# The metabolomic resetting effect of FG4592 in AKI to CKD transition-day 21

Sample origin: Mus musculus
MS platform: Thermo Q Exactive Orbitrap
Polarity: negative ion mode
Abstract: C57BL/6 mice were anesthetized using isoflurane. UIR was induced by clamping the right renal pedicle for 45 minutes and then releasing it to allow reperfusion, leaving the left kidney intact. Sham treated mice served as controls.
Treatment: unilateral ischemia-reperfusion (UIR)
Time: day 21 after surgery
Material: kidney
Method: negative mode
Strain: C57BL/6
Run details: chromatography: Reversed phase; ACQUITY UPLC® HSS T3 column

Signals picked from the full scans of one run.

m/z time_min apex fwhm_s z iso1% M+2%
181.071 0.51 7.1e6 3 1 6 1
130.086 0.51 4.4e6 3 1 6 -
101.023 0.51 3.2e6 11 1 4 -
164.071 0.51 2.2e6 5 1 10 -
116.070 0.51 1.9e6 3 1 5 -
114.055 0.51 1.8e6 3 - - -
142.086 0.51 1.1e6 5 1 8 -
255.233 0.51 8.3e5 3 1 15 -
134.893 0.53 1.4e7 5 - - -
136.890 0.53 4.7e6 5 - - -
116.927 0.53 4.1e6 32 - - -
115.919 0.53 2.4e6 5 - - -
111.018 0.53 2.1e6 16 1 5 10
135.893 0.53 1.7e6 5 - - -
121.028 0.53 8.8e5 13 1 8 -
132.899 0.53 7.3e5 5 - - -
149.046 0.56 9.6e5 23 1 7 9
89.023 0.70 1.4e6 9 - - -
165.039 0.70 8.4e5 36 - - -
130.086 0.73 6.9e5 4 - - -
89.023 0.81 1.5e6 5 - - -
134.893 0.84 1.5e6 10 - - -
130.086 0.84 6.6e5 3 - - -
103.039 0.86 1.6e6 46 - - -
89.023 0.88 1.6e6 14 - - -
195.905 0.99 1.4e6 34 - - -
194.905 1.00 8.7e6 34 - - -
272.884 1.00 1.7e6 34 - - -
134.893 1.01 1.4e6 7 - - -
320.063 1.08 1.5e6 3 1 11 2
264.952 1.10 6.6e5 4 1 3 -
134.893 1.13 1.1e6 6 - - -
294.994 1.13 9.6e5 5 - - -
191.019 1.15 5.4e7 6 1 7 1
111.007 1.15 1.5e6 6 1 7 -
447.959 1.15 6.6e5 4 - - -
275.018 1.17 1.6e6 3 1 5 -
273.002 1.17 1.2e6 5 1 7 -
173.008 1.18 2.4e6 5 1 7 -
133.013 1.20 2.8e7 7 - - -
